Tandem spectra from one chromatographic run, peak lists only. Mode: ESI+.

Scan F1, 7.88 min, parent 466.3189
[121.963,7.3]
[133.110,6.0]
[151.115,6.5]
[159.079,7.3]
[164.048,5.6]
[169.156,6.8]
[260.165,5.9]
[281.311,6.0]
[309.147,6.8]
[359.035,5.7]
[406.306,5.9]
[407.197,6.4]
[447.278,5.6]
[455.377,5.9]
[457.178,7.2]
[464.199,6.8]
[464.299,5.9]
[466.320,100.0]

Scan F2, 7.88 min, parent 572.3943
[149.101,11.3]
[175.111,11.5]
[176.117,13.1]
[202.123,16.0]
[220.133,10.8]
[248.127,39.9]
[266.139,22.1]
[293.180,12.6]
[315.152,17.4]
[317.172,37.2]
[319.189,34.0]
[400.243,38.5]
[401.253,16.7]
[460.267,38.5]
[512.367,29.7]
[569.385,11.3]
[569.476,10.8]
[572.399,100.0]

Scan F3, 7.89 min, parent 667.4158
[104.991,11.0]
[109.104,7.8]
[176.008,7.4]
[311.297,11.3]
[351.240,8.7]
[353.232,7.7]
[408.213,7.6]
[410.262,9.2]
[415.195,9.2]
[460.351,7.7]
[599.427,100.0]
[600.433,46.0]
[611.412,7.7]
[621.411,15.1]
[622.422,12.3]
[663.466,12.7]
[664.459,20.6]
[665.490,83.3]

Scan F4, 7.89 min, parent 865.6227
[181.053,1.0]
[181.814,0.9]
[284.709,0.9]
[301.227,1.0]
[441.388,0.9]
[477.362,1.1]
[481.228,1.2]
[553.331,1.5]
[597.403,1.0]
[641.175,1.0]
[654.721,1.1]
[768.930,1.0]
[777.577,1.0]
[862.603,1.4]
[862.707,1.2]
[862.788,1.1]
[863.587,1.9]
[865.621,100.0]

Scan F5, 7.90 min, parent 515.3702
[89.884,15.3]
[105.085,13.2]
[174.123,13.8]
[216.176,13.0]
[223.155,15.3]
[233.114,87.1]
[234.115,19.6]
[235.131,20.9]
[251.169,14.8]
[260.171,11.9]
[261.146,100.0]
[262.153,29.6]
[303.193,14.3]
[441.375,13.5]
[493.449,11.9]
[513.364,18.2]
[513.406,20.6]
[515.369,73.5]

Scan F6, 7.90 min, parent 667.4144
[86.018,10.4]
[163.119,7.7]
[200.191,8.0]
[201.042,7.5]
[203.057,8.2]
[220.055,8.2]
[324.206,7.9]
[353.227,24.3]
[365.149,8.2]
[409.257,16.3]
[599.432,100.0]
[600.432,44.3]
[601.435,13.8]
[621.494,8.3]
[622.411,12.9]
[663.477,14.2]
[664.476,7.9]
[665.486,58.0]

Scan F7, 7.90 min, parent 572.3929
[191.108,21.1]
[202.124,37.4]
[248.126,61.0]
[249.128,23.6]
[261.143,22.4]
[293.170,30.1]
[314.148,22.0]
[315.157,34.6]
[317.172,59.8]
[318.172,28.9]
[319.183,50.0]
[322.243,20.7]
[460.264,26.4]
[479.188,20.7]
[503.353,22.4]
[513.400,100.0]
[514.411,26.4]
[538.348,21.1]

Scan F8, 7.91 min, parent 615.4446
[119.085,5.6]
[314.148,6.0]
[333.167,11.4]
[334.169,11.9]
[335.178,7.3]
[361.199,8.6]
[361.235,7.5]
[393.305,5.3]
[427.294,5.6]
[503.831,5.3]
[505.332,6.7]
[548.011,5.4]
[557.447,9.2]
[582.411,10.3]
[598.410,5.6]
[612.454,25.1]
[613.443,11.9]
[615.442,100.0]

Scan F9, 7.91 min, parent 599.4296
[144.097,7.1]
[151.120,7.7]
[192.065,7.1]
[247.145,8.2]
[321.155,7.7]
[321.209,7.2]
[321.241,7.9]
[329.200,7.8]
[345.202,8.1]
[347.181,10.9]
[371.250,7.0]
[377.839,8.8]
[439.293,9.2]
[483.381,7.4]
[484.417,7.1]
[497.350,7.0]
[596.419,12.8]
[597.435,100.0]

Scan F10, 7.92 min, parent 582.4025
[145.103,1.0]
[149.102,1.1]
[163.134,1.0]
[198.074,0.9]
[233.110,1.5]
[265.188,1.1]
[350.840,1.1]
[416.348,0.9]
[463.461,0.9]
[502.037,1.0]
[516.361,1.2]
[517.383,1.5]
[535.385,1.2]
[579.422,3.9]
[580.383,1.7]
[580.435,3.1]
[580.745,1.9]
[582.403,100.0]

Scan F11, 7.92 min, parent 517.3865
[56.005,2.6]
[96.905,3.0]
[105.075,2.9]
[115.053,2.9]
[145.094,4.7]
[151.076,2.9]
[163.109,3.0]
[185.118,2.8]
[193.133,2.9]
[233.115,17.5]
[261.146,100.0]
[262.150,15.8]
[263.153,3.0]
[277.183,2.6]
[350.144,2.6]
[353.972,2.6]
[515.371,5.0]
[517.382,51.3]

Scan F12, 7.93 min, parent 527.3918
[99.045,6.4]
[122.098,6.5]
[149.105,6.8]
[159.121,5.3]
[191.999,6.4]
[226.952,5.1]
[228.113,5.9]
[247.134,6.0]
[266.138,5.9]
[272.137,5.3]
[298.323,5.6]
[382.402,6.1]
[469.395,13.8]
[470.391,6.8]
[471.380,6.9]
[523.434,7.5]
[525.394,8.7]
[527.390,100.0]

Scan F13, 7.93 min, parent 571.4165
[121.072,13.1]
[147.074,13.4]
[173.152,13.4]
[247.106,14.1]
[263.188,13.8]
[315.164,36.4]
[317.169,18.4]
[318.182,14.6]
[319.181,12.6]
[371.249,13.1]
[501.314,28.6]
[509.340,13.6]
[513.416,25.7]
[514.407,15.1]
[538.855,13.4]
[543.407,14.8]
[569.377,21.4]
[571.416,100.0]

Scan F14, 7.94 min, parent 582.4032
[445.296,0.8]
[516.372,0.6]
[517.390,0.7]
[579.413,0.9]
[579.477,0.6]
[580.427,1.0]
[582.404,100.0]

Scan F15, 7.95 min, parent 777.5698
[95.052,0.8]
[289.152,0.9]
[313.285,0.7]
[345.245,0.8]
[421.370,0.7]
[463.290,1.1]
[533.349,0.8]
[547.894,0.8]
[565.285,0.8]
[572.323,0.8]
[611.850,1.0]
[659.449,0.8]
[719.484,0.9]
[769.504,0.7]
[773.535,0.8]
[774.533,1.0]
[775.544,3.1]
[777.569,100.0]

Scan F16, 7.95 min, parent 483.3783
[93.124,3.3]
[146.056,4.0]
[148.079,3.5]
[195.095,3.0]
[239.900,3.4]
[261.172,3.4]
[276.161,3.1]
[278.177,3.2]
[279.881,3.8]
[293.786,3.8]
[319.067,3.4]
[343.261,3.4]
[363.824,3.1]
[423.344,3.8]
[446.806,3.2]
[472.688,3.3]
[481.372,9.9]
[483.375,100.0]

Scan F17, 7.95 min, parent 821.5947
[162.102,5.0]
[179.073,4.7]
[225.069,5.8]
[286.197,5.4]
[365.133,6.3]
[381.166,5.0]
[483.386,7.1]
[484.379,5.5]
[506.351,5.3]
[618.419,5.4]
[708.485,6.3]
[786.531,11.5]
[817.573,15.3]
[818.204,5.2]
[818.567,6.3]
[819.565,16.4]
[820.058,4.8]
[821.593,100.0]

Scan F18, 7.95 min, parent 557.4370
[109.025,6.4]
[126.837,8.5]
[134.091,6.2]
[157.091,6.8]
[171.814,6.2]
[197.116,7.3]
[204.980,6.4]
[220.870,6.3]
[235.125,6.3]
[236.790,6.2]
[261.951,6.7]
[277.146,8.6]
[317.177,26.9]
[318.181,7.6]
[515.846,6.3]
[554.415,17.5]
[555.417,24.2]
[557.438,100.0]

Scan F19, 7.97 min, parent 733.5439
[98.873,0.6]
[158.976,0.5]
[219.911,0.5]
[327.234,0.5]
[379.235,0.6]
[427.285,0.6]
[447.292,0.6]
[477.278,0.6]
[521.379,0.7]
[523.381,0.5]
[617.455,0.6]
[665.498,0.6]
[709.798,0.8]
[729.489,0.6]
[729.538,0.6]
[731.507,2.1]
[731.543,1.3]
[733.543,100.0]

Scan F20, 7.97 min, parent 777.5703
[149.051,2.7]
[158.961,3.5]
[184.076,2.7]
[266.002,2.5]
[359.227,2.6]
[375.208,2.5]
[383.332,2.5]
[394.658,2.4]
[473.295,3.1]
[485.290,3.3]
[607.460,3.1]
[689.501,2.6]
[691.999,2.9]
[744.029,2.4]
[773.531,2.5]
[774.528,3.2]
[775.543,17.6]
[777.570,100.0]

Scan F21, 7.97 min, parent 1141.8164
[109.029,1.6]
[158.969,1.4]
[209.106,1.4]
[226.951,2.7]
[233.086,1.5]
[256.935,1.7]
[437.698,1.4]
[479.314,1.5]
[505.398,1.5]
[555.292,1.8]
[584.658,1.5]
[589.435,1.9]
[633.408,1.8]
[677.429,2.1]
[769.470,1.6]
[814.601,1.7]
[1139.099,1.5]
[1141.816,100.0]

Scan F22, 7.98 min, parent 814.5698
[226.976,2.9]
[233.197,3.0]
[272.219,3.2]
[275.194,5.3]
[282.970,2.8]
[293.139,3.0]
[326.203,3.2]
[337.096,2.9]
[371.192,2.8]
[587.898,3.2]
[591.471,3.2]
[717.493,3.9]
[730.444,3.0]
[810.549,4.5]
[811.534,10.3]
[811.624,5.6]
[812.585,3.8]
[814.569,100.0]

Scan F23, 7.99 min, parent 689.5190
[289.149,0.7]
[348.220,0.8]
[359.217,0.7]
[361.233,0.8]
[407.216,0.7]
[407.240,1.1]
[417.276,0.7]
[433.217,0.8]
[435.221,0.8]
[437.245,0.8]
[568.671,0.7]
[573.443,0.7]
[683.339,0.7]
[686.498,1.0]
[686.612,0.8]
[686.818,0.8]
[687.492,3.4]
[689.518,100.0]

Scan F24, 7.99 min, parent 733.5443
[166.094,2.1]
[242.082,2.4]
[248.275,2.2]
[319.145,3.0]
[377.228,2.6]
[402.224,2.2]
[475.307,2.4]
[477.347,3.1]
[518.433,2.2]
[533.374,3.5]
[549.427,3.2]
[599.425,2.8]
[663.483,3.3]
[729.524,6.2]
[730.447,2.6]
[730.523,3.7]
[731.518,5.3]
[733.544,100.0]

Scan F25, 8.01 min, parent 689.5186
[184.073,1.6]
[221.116,1.7]
[224.121,1.5]
[353.230,2.4]
[361.235,3.5]
[362.230,1.5]
[407.235,1.7]
[417.228,1.7]
[431.199,1.7]
[505.350,1.7]
[617.175,1.5]
[665.758,1.5]
[685.494,1.5]
[686.486,2.6]
[686.564,1.5]
[687.488,2.4]
[687.976,1.7]
[689.519,100.0]

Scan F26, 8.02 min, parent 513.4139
[121.103,3.7]
[153.003,2.7]
[210.129,2.7]
[235.126,4.6]
[243.939,3.3]
[244.962,2.9]
[247.233,3.3]
[259.126,2.9]
[261.146,4.6]
[275.171,3.3]
[375.192,3.1]
[416.057,3.5]
[419.487,3.4]
[443.310,9.1]
[444.317,2.9]
[450.843,4.1]
[511.394,13.5]
[513.413,100.0]

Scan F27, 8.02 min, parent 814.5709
[124.093,2.2]
[249.157,2.5]
[265.957,2.4]
[337.107,4.4]
[363.203,2.6]
[389.183,2.3]
[401.236,2.3]
[405.185,2.2]
[734.810,2.5]
[740.070,2.2]
[745.799,2.6]
[786.583,2.3]
[810.566,2.2]
[811.548,3.3]
[811.584,5.2]
[812.581,3.5]
[812.648,3.0]
[814.573,100.0]

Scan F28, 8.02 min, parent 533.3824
[52.995,4.4]
[107.082,4.4]
[239.072,5.0]
[249.108,10.9]
[249.848,4.6]
[265.139,5.2]
[267.126,4.9]
[275.166,4.5]
[277.142,6.0]
[278.138,7.4]
[279.157,9.2]
[309.216,5.1]
[429.286,4.7]
[464.991,4.8]
[484.160,4.7]
[531.372,16.1]
[531.400,9.2]
[533.382,100.0]

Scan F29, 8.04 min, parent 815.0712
[165.125,1.8]
[214.155,1.9]
[255.160,2.2]
[263.766,2.6]
[279.117,1.8]
[429.294,2.7]
[531.331,1.8]
[533.376,2.1]
[659.672,2.0]
[669.507,1.8]
[807.083,1.9]
[811.607,5.3]
[812.498,3.9]
[812.560,3.0]
[812.651,2.9]
[812.825,2.1]
[813.569,6.2]
[815.073,100.0]

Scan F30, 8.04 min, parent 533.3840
[117.071,3.2]
[158.966,2.9]
[191.119,2.9]
[223.134,5.8]
[249.106,5.0]
[337.206,5.0]
[356.045,3.2]
[406.929,3.1]
[429.290,6.8]
[431.270,3.0]
[449.292,6.2]
[467.246,3.2]
[493.149,3.8]
[513.348,5.0]
[515.382,3.7]
[531.357,3.0]
[531.399,11.8]
[533.381,100.0]

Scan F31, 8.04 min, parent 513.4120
[54.013,8.3]
[130.946,8.1]
[138.997,10.1]
[143.084,8.7]
[159.116,17.3]
[233.116,15.9]
[245.112,8.3]
[279.150,9.5]
[304.156,8.6]
[307.261,8.9]
[367.338,10.3]
[408.930,8.7]
[426.394,9.7]
[446.841,9.1]
[499.360,10.9]
[511.250,8.7]
[511.399,12.3]
[513.411,100.0]

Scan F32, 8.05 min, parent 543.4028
[135.002,14.1]
[187.897,12.5]
[200.944,12.0]
[203.026,12.0]
[239.207,12.2]
[261.148,100.0]
[262.149,12.0]
[262.202,13.8]
[269.076,15.2]
[274.281,14.1]
[275.164,16.0]
[303.204,17.6]
[354.336,12.8]
[436.801,13.3]
[515.838,13.3]
[540.379,18.9]
[541.414,30.3]
[543.397,50.0]

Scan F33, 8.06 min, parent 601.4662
[223.128,1.1]
[229.943,1.1]
[285.202,1.1]
[326.179,1.0]
[343.180,1.2]
[345.195,1.2]
[346.209,1.1]
[365.146,1.0]
[383.193,1.2]
[435.360,1.0]
[533.392,1.5]
[534.382,1.5]
[537.335,1.1]
[598.437,2.4]
[598.516,1.1]
[599.251,1.0]
[599.445,10.7]
[601.466,100.0]

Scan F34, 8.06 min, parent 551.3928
[100.043,6.1]
[116.983,5.8]
[155.091,7.1]
[239.123,23.7]
[240.127,6.5]
[248.172,7.6]
[294.169,6.5]
[295.220,6.6]
[313.261,7.0]
[313.283,9.4]
[347.234,6.1]
[357.198,6.0]
[368.898,6.0]
[449.303,6.0]
[485.377,8.0]
[549.414,13.4]
[549.553,5.9]
[551.391,100.0]

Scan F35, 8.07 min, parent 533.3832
[92.905,3.7]
[112.962,4.6]
[114.853,4.2]
[202.163,4.0]
[223.133,8.4]
[237.105,3.9]
[249.108,3.7]
[250.112,5.3]
[275.122,8.0]
[318.802,3.9]
[336.954,4.4]
[344.711,4.4]
[365.182,4.3]
[406.347,4.3]
[425.853,4.6]
[449.287,11.7]
[531.370,11.5]
[533.384,100.0]

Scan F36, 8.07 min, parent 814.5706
[107.047,2.2]
[158.969,3.1]
[197.972,1.8]
[226.957,3.7]
[236.256,2.0]
[361.235,2.1]
[395.343,1.8]
[517.405,1.8]
[537.339,2.5]
[543.396,2.9]
[559.561,1.9]
[726.715,2.0]
[807.304,1.8]
[809.793,1.8]
[811.579,5.3]
[812.478,1.8]
[812.577,2.1]
[814.571,100.0]

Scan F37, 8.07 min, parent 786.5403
[226.951,6.2]
[304.979,5.6]
[365.141,11.3]
[366.135,5.2]
[423.267,5.0]
[477.301,5.2]
[484.353,5.5]
[533.327,5.8]
[537.336,5.2]
[583.419,5.4]
[749.492,8.8]
[783.194,4.9]
[783.481,6.2]
[783.545,10.0]
[783.567,10.2]
[783.984,6.0]
[784.552,7.7]
[786.540,100.0]

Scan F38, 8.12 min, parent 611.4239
[165.063,0.8]
[207.113,0.7]
[227.159,0.7]
[231.104,0.9]
[359.202,0.7]
[368.215,0.7]
[440.307,0.7]
[510.468,0.7]
[516.407,0.7]
[540.385,0.7]
[608.478,1.0]
[608.746,2.6]
[609.087,3.7]
[609.422,3.3]
[609.469,1.6]
[609.523,1.3]
[609.797,1.4]
[611.426,100.0]

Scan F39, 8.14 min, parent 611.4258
[357.204,0.5]
[608.468,0.8]
[608.755,2.8]
[609.088,1.9]
[609.424,2.0]
[609.464,1.6]
[609.754,1.2]
[611.427,100.0]

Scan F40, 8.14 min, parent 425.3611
[95.086,4.5]
[129.075,5.7]
[131.084,4.9]
[135.085,4.5]
[137.113,4.4]
[144.087,4.8]
[145.101,4.5]
[159.106,4.8]
[161.094,4.5]
[175.107,8.3]
[184.170,5.0]
[229.163,4.8]
[247.241,4.7]
[284.163,4.4]
[301.229,6.0]
[326.125,4.6]
[411.366,6.9]
[425.360,100.0]

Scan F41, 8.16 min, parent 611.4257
[608.427,0.6]
[608.750,0.8]
[609.083,1.5]
[609.422,1.5]
[611.426,100.0]

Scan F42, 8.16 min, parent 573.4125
[240.085,1.7]
[273.156,1.7]
[303.162,1.5]
[315.152,3.1]
[315.176,2.2]
[316.154,2.5]
[317.106,2.3]
[317.173,100.0]
[318.175,14.1]
[319.184,3.6]
[415.311,1.5]
[495.112,1.5]
[503.403,1.6]
[537.361,1.8]
[570.921,1.6]
[571.401,2.5]
[571.455,3.8]
[573.413,28.1]

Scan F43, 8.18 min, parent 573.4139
[138.865,1.7]
[153.091,2.6]
[233.114,1.7]
[247.158,1.8]
[301.184,1.7]
[315.159,2.5]
[316.879,1.7]
[317.173,100.0]
[318.177,31.6]
[319.185,6.5]
[335.189,1.9]
[416.267,1.8]
[447.286,1.6]
[505.388,1.7]
[525.853,1.8]
[571.398,2.6]
[571.438,4.8]
[573.412,26.8]

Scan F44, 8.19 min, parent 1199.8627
[102.895,4.2]
[191.072,4.4]
[226.954,12.8]
[265.965,5.7]
[265.989,4.3]
[329.249,4.6]
[439.239,4.9]
[563.453,4.5]
[607.309,4.5]
[616.241,4.4]
[645.412,4.5]
[685.383,4.8]
[759.514,4.4]
[764.427,4.3]
[842.593,4.5]
[943.726,5.9]
[1197.854,7.9]
[1199.858,100.0]

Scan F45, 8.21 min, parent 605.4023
[161.058,19.7]
[179.066,29.0]
[189.054,20.7]
[207.060,16.9]
[225.084,42.5]
[317.187,16.6]
[333.163,15.4]
[347.221,21.4]
[348.229,16.4]
[433.263,24.0]
[469.322,15.9]
[471.347,18.1]
[545.374,20.0]
[546.375,16.6]
[570.873,14.0]
[603.421,44.4]
[603.469,28.5]
[605.401,100.0]

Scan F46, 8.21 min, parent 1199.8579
[215.104,6.0]
[233.141,6.5]
[265.985,6.8]
[279.143,5.7]
[294.946,9.9]
[318.179,8.3]
[355.179,5.9]
[357.272,6.5]
[389.238,6.0]
[494.249,7.9]
[523.221,6.5]
[578.448,6.0]
[619.454,6.8]
[684.513,6.7]
[706.486,6.4]
[764.482,5.9]
[867.192,6.3]
[1199.860,100.0]

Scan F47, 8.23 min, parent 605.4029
[147.077,22.6]
[151.077,25.7]
[161.060,34.7]
[162.059,21.2]
[178.111,21.5]
[179.071,28.5]
[189.064,26.4]
[207.059,29.9]
[225.077,49.7]
[265.959,24.3]
[317.173,47.2]
[321.134,42.0]
[545.386,58.0]
[546.392,24.3]
[602.491,30.6]
[603.424,66.7]
[603.439,90.6]
[605.401,100.0]

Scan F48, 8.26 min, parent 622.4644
[133.066,9.1]
[143.170,9.0]
[191.070,12.4]
[210.114,8.2]
[235.168,8.2]
[261.145,12.1]
[333.172,9.0]
[335.188,25.6]
[336.182,16.6]
[337.194,14.4]
[340.354,9.0]
[363.212,11.5]
[371.224,9.7]
[561.369,9.3]
[619.452,10.4]
[620.445,8.8]
[620.460,21.0]
[622.463,100.0]

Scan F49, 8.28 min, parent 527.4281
[105.080,9.7]
[122.105,6.6]
[128.115,7.3]
[137.097,7.2]
[179.193,8.5]
[189.158,6.6]
[197.108,7.6]
[199.126,8.2]
[249.150,8.7]
[273.139,11.5]
[273.162,6.7]
[275.159,23.2]
[276.178,9.4]
[325.725,7.0]
[373.818,8.2]
[402.348,8.5]
[525.405,11.5]
[527.422,100.0]

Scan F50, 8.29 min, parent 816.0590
[175.080,5.9]
[226.955,10.5]
[343.210,6.9]
[345.256,5.9]
[365.133,7.0]
[473.362,5.7]
[517.390,5.5]
[635.458,6.3]
[649.475,5.3]
[746.542,5.2]
[765.092,5.5]
[774.355,6.0]
[782.551,5.2]
[808.197,5.3]
[813.580,14.2]
[813.632,14.4]
[814.129,5.5]
[816.064,100.0]

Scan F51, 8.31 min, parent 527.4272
[137.094,10.0]
[157.101,7.7]
[193.053,11.1]
[231.087,7.7]
[244.139,11.7]
[245.117,8.6]
[245.139,8.3]
[275.180,9.8]
[287.167,8.6]
[295.158,8.6]
[325.098,8.3]
[454.006,8.4]
[457.323,15.4]
[459.331,8.8]
[512.320,8.3]
[524.595,8.3]
[525.407,17.1]
[527.427,100.0]

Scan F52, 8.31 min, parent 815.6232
[104.993,5.0]
[125.096,5.4]
[226.949,5.4]
[261.140,6.2]
[389.196,6.9]
[447.272,5.1]
[473.350,6.0]
[515.373,5.5]
[530.329,6.1]
[533.376,5.5]
[703.487,5.4]
[712.476,5.3]
[778.005,5.1]
[812.524,5.8]
[812.577,5.5]
[812.624,5.1]
[813.581,16.7]
[815.613,100.0]

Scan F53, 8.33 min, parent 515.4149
[105.071,4.9]
[133.050,5.0]
[144.097,5.4]
[152.114,4.8]
[153.003,5.3]
[188.118,5.6]
[203.137,5.7]
[226.956,5.1]
[229.798,4.8]
[233.115,100.0]
[233.196,5.1]
[234.116,11.6]
[234.141,6.1]
[235.132,24.9]
[261.160,5.4]
[301.344,4.7]
[439.227,6.4]
[444.314,4.9]

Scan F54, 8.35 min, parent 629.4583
[173.154,42.0]
[214.156,21.6]
[226.949,29.4]
[289.248,14.3]
[317.188,14.6]
[319.191,17.7]
[321.201,21.4]
[345.202,58.7]
[347.226,25.5]
[377.227,14.3]
[457.333,17.7]
[485.354,16.5]
[503.369,16.0]
[609.743,14.8]
[625.911,26.5]
[626.932,14.6]
[627.461,72.8]
[629.464,100.0]

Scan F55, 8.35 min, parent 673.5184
[158.964,9.9]
[289.105,9.7]
[333.172,12.0]
[339.119,7.3]
[345.248,8.7]
[361.229,10.9]
[391.245,12.0]
[417.220,17.2]
[537.393,11.6]
[539.373,9.1]
[639.426,9.6]
[640.447,100.0]
[640.947,77.7]
[641.452,36.0]
[641.937,18.0]
[648.455,11.3]
[670.517,9.1]
[671.508,33.6]

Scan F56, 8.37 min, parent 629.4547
[115.113,46.9]
[117.090,29.0]
[142.942,32.7]
[173.154,100.0]
[214.153,53.5]
[231.197,29.0]
[277.141,37.6]
[345.203,72.9]
[347.222,43.9]
[375.209,30.1]
[376.214,26.0]
[387.275,30.1]
[429.274,43.1]
[503.362,26.0]
[569.411,26.8]
[625.930,30.1]
[626.437,52.4]
[627.476,84.1]

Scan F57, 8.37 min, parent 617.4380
[114.057,11.6]
[168.944,13.7]
[170.937,14.3]
[233.077,18.2]
[242.993,13.3]
[333.168,58.7]
[334.175,18.9]
[335.183,15.8]
[347.241,11.8]
[361.255,12.9]
[363.203,21.8]
[409.139,17.8]
[474.820,10.6]
[573.385,11.2]
[614.418,22.8]
[615.428,47.9]
[615.481,17.2]
[617.439,100.0]

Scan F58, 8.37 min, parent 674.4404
[129.988,6.4]
[226.952,5.7]
[265.965,7.9]
[345.247,8.5]
[390.236,5.7]
[391.245,6.8]
[417.229,9.6]
[475.392,5.2]
[537.394,16.3]
[538.401,5.5]
[603.473,6.4]
[639.446,5.2]
[640.444,100.0]
[640.945,72.3]
[641.448,27.1]
[641.944,16.1]
[671.502,17.5]
[672.503,6.2]

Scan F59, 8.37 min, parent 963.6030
[122.105,24.1]
[200.955,31.5]
[216.919,38.8]
[226.952,56.9]
[265.964,29.7]
[377.246,27.6]
[449.255,24.1]
[486.354,24.1]
[537.388,37.9]
[573.425,25.0]
[683.358,29.7]
[801.519,28.0]
[959.668,31.0]
[959.747,26.7]
[960.682,52.6]
[961.182,31.5]
[961.693,68.6]
[963.611,100.0]

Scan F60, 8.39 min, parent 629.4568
[115.113,30.5]
[173.151,45.3]
[185.135,38.4]
[231.195,49.5]
[313.203,29.1]
[319.187,29.8]
[345.207,82.7]
[347.218,54.7]
[369.263,29.1]
[371.174,38.1]
[457.325,34.6]
[487.323,28.0]
[561.412,36.0]
[601.417,32.9]
[614.412,28.0]
[625.925,43.6]
[626.429,85.1]
[627.463,100.0]

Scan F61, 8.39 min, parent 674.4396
[265.958,9.0]
[317.172,7.6]
[345.234,7.9]
[365.140,5.4]
[389.230,5.7]
[391.243,5.6]
[417.230,9.8]
[537.398,8.1]
[603.456,4.8]
[638.957,5.7]
[639.461,4.9]
[640.445,100.0]
[640.947,63.1]
[641.453,28.9]
[641.951,10.7]
[642.451,4.8]
[671.501,29.1]
[672.505,12.3]

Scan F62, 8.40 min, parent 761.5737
[121.103,21.4]
[183.046,16.5]
[314.953,14.7]
[320.838,14.7]
[335.246,18.2]
[357.269,16.0]
[401.240,14.5]
[457.321,15.2]
[501.276,22.2]
[502.279,15.0]
[503.297,14.5]
[505.338,18.5]
[579.515,16.5]
[693.454,18.0]
[757.534,40.4]
[758.698,14.7]
[759.539,58.1]
[761.568,100.0]

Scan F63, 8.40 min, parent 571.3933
[152.050,15.0]
[201.084,15.3]
[229.039,15.3]
[237.979,16.6]
[260.168,16.6]
[272.135,15.6]
[287.788,15.0]
[315.155,23.1]
[315.198,19.1]
[317.171,70.3]
[319.192,31.2]
[329.245,15.3]
[415.318,100.0]
[416.324,19.4]
[457.319,22.2]
[458.332,22.2]
[568.889,17.2]
[569.432,18.1]

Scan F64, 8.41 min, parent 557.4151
[131.098,13.9]
[145.116,12.2]
[216.916,10.9]
[217.112,11.4]
[233.120,11.2]
[261.109,10.3]
[261.144,10.3]
[266.866,9.7]
[279.193,12.4]
[301.176,100.0]
[302.184,30.5]
[303.190,13.5]
[305.163,11.6]
[365.202,11.6]
[463.766,11.6]
[472.340,10.9]
[555.425,25.9]
[557.416,31.2]

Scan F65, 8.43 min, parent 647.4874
[97.101,15.6]
[141.136,15.4]
[200.127,14.2]
[280.154,14.8]
[314.272,15.1]
[335.219,17.4]
[336.219,18.3]
[347.226,15.1]
[361.189,26.1]
[361.231,22.3]
[391.242,51.6]
[392.254,15.1]
[445.295,14.2]
[559.433,16.8]
[643.491,16.2]
[644.457,16.8]
[645.469,94.8]
[647.483,100.0]

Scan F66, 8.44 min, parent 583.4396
[119.087,37.0]
[145.104,24.4]
[196.091,23.9]
[197.097,23.0]
[233.129,21.3]
[235.174,25.7]
[247.117,21.7]
[301.140,21.7]
[301.178,100.0]
[327.197,24.4]
[329.213,28.7]
[341.213,22.2]
[429.278,21.3]
[515.399,23.5]
[535.409,32.6]
[580.433,30.9]
[580.474,30.9]
[581.443,89.6]

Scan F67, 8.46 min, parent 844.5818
[205.125,10.2]
[226.956,16.3]
[265.957,16.8]
[323.190,9.2]
[362.914,11.2]
[401.942,10.7]
[492.733,10.0]
[539.414,9.5]
[775.547,10.9]
[777.615,9.3]
[809.581,9.5]
[815.334,9.7]
[840.982,9.3]
[841.599,17.8]
[842.593,53.6]
[842.648,17.5]
[843.036,9.2]
[844.583,100.0]

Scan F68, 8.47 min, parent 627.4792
[105.069,8.9]
[167.105,8.9]
[311.300,13.7]
[340.368,8.8]
[343.190,13.1]
[345.203,22.4]
[347.221,10.0]
[369.211,10.0]
[374.206,8.8]
[375.248,10.5]
[386.250,8.9]
[477.457,8.9]
[485.359,10.3]
[561.413,9.3]
[605.032,10.2]
[625.431,29.1]
[625.919,15.8]
[627.480,100.0]

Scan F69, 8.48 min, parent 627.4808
[179.035,8.3]
[264.260,8.7]
[287.167,9.5]
[326.274,9.8]
[331.192,8.5]
[342.215,9.0]
[343.193,14.1]
[345.201,34.3]
[371.245,18.3]
[557.430,9.2]
[561.369,9.7]
[573.388,10.2]
[573.441,8.5]
[583.355,9.7]
[625.412,16.1]
[625.457,19.7]
[625.919,29.7]
[627.479,100.0]

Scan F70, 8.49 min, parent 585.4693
[158.973,11.0]
[165.101,10.1]
[193.089,8.8]
[214.975,9.9]
[216.161,10.2]
[226.946,8.7]
[273.165,9.2]
[301.175,20.0]
[304.940,9.2]
[313.239,9.2]
[316.164,9.7]
[317.171,75.6]
[318.177,19.4]
[330.209,13.8]
[333.211,14.5]
[583.297,10.6]
[583.451,46.5]
[585.468,100.0]

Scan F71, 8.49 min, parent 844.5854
[212.099,7.0]
[226.950,10.3]
[265.963,7.5]
[505.384,7.7]
[519.324,6.9]
[529.337,7.7]
[551.297,6.9]
[564.429,6.8]
[599.439,8.9]
[605.896,7.5]
[646.042,8.6]
[674.471,8.0]
[808.533,8.7]
[841.053,8.2]
[841.599,16.0]
[842.561,11.5]
[842.677,7.6]
[844.583,100.0]

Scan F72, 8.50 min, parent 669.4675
[226.952,11.8]
[265.963,5.7]
[361.234,5.2]
[385.238,5.3]
[391.248,5.4]
[401.227,5.8]
[415.311,11.1]
[416.315,5.5]
[417.213,11.1]
[535.306,6.2]
[634.907,6.5]
[648.116,8.1]
[656.741,6.4]
[667.384,5.7]
[667.456,23.2]
[667.514,13.9]
[667.961,8.8]
[669.464,100.0]

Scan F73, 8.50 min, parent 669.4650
[158.962,3.5]
[226.949,6.5]
[265.957,4.4]
[291.317,3.2]
[345.241,3.3]
[361.228,3.2]
[385.232,3.6]
[401.227,3.2]
[413.265,4.6]
[415.317,7.2]
[561.419,3.7]
[647.449,4.5]
[647.790,4.4]
[665.487,4.1]
[667.461,9.5]
[667.503,13.2]
[667.963,4.1]
[669.465,100.0]

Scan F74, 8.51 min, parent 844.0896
[226.950,11.7]
[265.962,16.3]
[317.181,4.3]
[365.149,4.2]
[371.664,4.3]
[379.262,4.1]
[391.193,5.1]
[431.264,6.3]
[435.338,4.6]
[531.401,4.1]
[582.304,4.3]
[670.372,4.0]
[811.069,5.8]
[840.595,5.0]
[841.579,13.1]
[841.624,11.4]
[842.567,16.1]
[844.092,100.0]

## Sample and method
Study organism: Homo sapiens
Mass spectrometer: maXis
Preparation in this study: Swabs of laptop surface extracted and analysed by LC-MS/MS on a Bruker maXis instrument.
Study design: Swab samples were collected from a laptop surface and analysed by LC-MS/MS to profile surface chemistry.
Setting: laptop surface
Material: laptop surface swab
Data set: laptop v3
Accession: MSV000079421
